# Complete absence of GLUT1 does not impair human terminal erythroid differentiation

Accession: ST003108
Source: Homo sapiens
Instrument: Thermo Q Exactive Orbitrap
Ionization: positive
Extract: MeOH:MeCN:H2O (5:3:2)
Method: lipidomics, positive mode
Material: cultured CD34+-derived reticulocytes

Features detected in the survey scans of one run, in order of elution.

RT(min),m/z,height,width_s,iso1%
0.11,202.056,1.0e4,4,-
0.13,155.995,1.0e4,4,-
0.13,1130.311,9.2e3,3,-
0.15,415.211,9.9e3,4,-
0.34,344.982,1.6e5,18,-
0.34,354.894,1.5e5,5,-
0.34,309.119,1.4e5,5,-
0.36,342.878,1.7e5,8,-
0.36,352.223,1.6e5,6,-
0.36,217.143,1.4e5,6,-
0.36,131.118,1.4e5,159,-
0.36,450.018,1.4e5,9,-
0.36,247.004,1.3e5,17,-
0.36,236.998,1.1e5,5,-
0.36,206.055,1.1e5,8,-
0.36,397.989,1.1e5,5,-
0.36,252.972,1.1e5,6,-
0.36,551.970,1.0e5,6,-
0.36,395.205,9.5e4,6,-
0.38,397.141,1.7e5,13,-
0.38,545.959,1.4e5,8,-
0.38,439.188,1.3e5,13,-
0.38,304.066,1.1e5,13,-
0.38,265.180,8.3e4,6,-
0.38,337.140,8.1e4,5,-
0.38,299.157,7.5e4,14,-
0.38,309.095,5.9e4,12,-
0.40,415.151,1.2e5,12,-
0.40,140.068,1.1e5,14,-
0.40,272.018,1.1e5,14,-
0.40,289.980,1.1e5,22,-
0.40,130.086,8.5e4,19,-
0.40,664.116,8.3e4,10,-
0.40,613.159,7.0e4,13,-
0.40,187.000,6.3e4,18,-
0.40,297.926,6.3e4,19,-
0.40,140.995,5.7e4,24,-
0.42,333.146,1.7e5,5,-
0.42,322.993,1.6e5,32,-
0.42,168.990,1.1e5,27,-
0.42,505.199,9.4e4,14,-
0.42,261.110,7.6e4,4,-
0.42,331.007,6.4e4,14,-
0.42,159.042,5.8e4,21,-
0.44,205.060,1.8e5,4,-
0.44,457.198,1.3e5,15,-
0.44,449.194,7.5e4,5,-
0.44,161.096,7.0e4,6,-
0.47,163.112,1.1e5,5,-
0.47,188.201,9.5e4,5,-
0.47,269.128,9.4e4,5,-
0.47,350.002,2.8e4,8,-
0.49,467.204,1.7e5,7,-
0.49,140.105,1.3e5,17,-
0.49,329.149,7.2e4,10,-
0.49,243.026,4.8e4,27,-
0.49,267.970,4.4e4,27,-
0.49,156.079,3.9e4,85,-
0.49,311.089,2.9e4,8,-
0.49,363.157,2.8e4,8,-
0.49,128.954,2.4e4,8,-
0.49,135.084,2.3e4,9,-
0.49,411.011,2.1e4,7,-
0.51,451.209,1.4e5,5,-
0.51,221.117,1.2e5,7,-
0.51,154.120,1.2e5,15,-
0.51,229.047,8.0e4,34,-
0.51,423.214,7.1e4,13,-
0.51,193.122,5.9e4,5,-
0.51,222.005,4.5e4,54,-
0.51,362.957,3.9e4,9,-
0.51,378.931,3.9e4,10,-
0.51,563.922,3.7e4,27,-
0.51,206.028,3.5e4,31,-
0.51,294.178,3.3e4,7,-
0.51,179.035,3.2e4,7,-
0.51,280.955,3.0e4,8,-
0.51,255.196,2.9e4,7,-
0.51,312.902,2.8e4,7,-
0.51,508.988,2.4e4,7,-
0.53,425.136,1.2e5,5,-
0.55,403.293,1.1e5,5,-
0.55,382.295,4.7e4,5,-
0.57,278.188,1.7e5,5,-
0.57,439.364,1.7e5,6,-
0.57,179.107,1.2e5,5,-
0.57,381.311,1.1e5,5,-
0.57,234.052,9.4e4,9,-
0.57,233.054,6.7e4,9,-
0.57,279.193,6.5e4,6,-
0.57,301.080,6.3e4,8,-
0.57,295.227,6.1e4,10,-
0.57,235.050,5.1e4,7,-
0.57,285.106,5.1e4,8,-
0.57,469.364,5.0e4,10,-
0.57,335.219,4.1e4,9,-
0.60,357.149,1.6e5,4,-
0.60,223.064,1.3e5,6,-
0.60,281.175,9.4e4,6,-
0.62,434.780,9.4e4,8,52
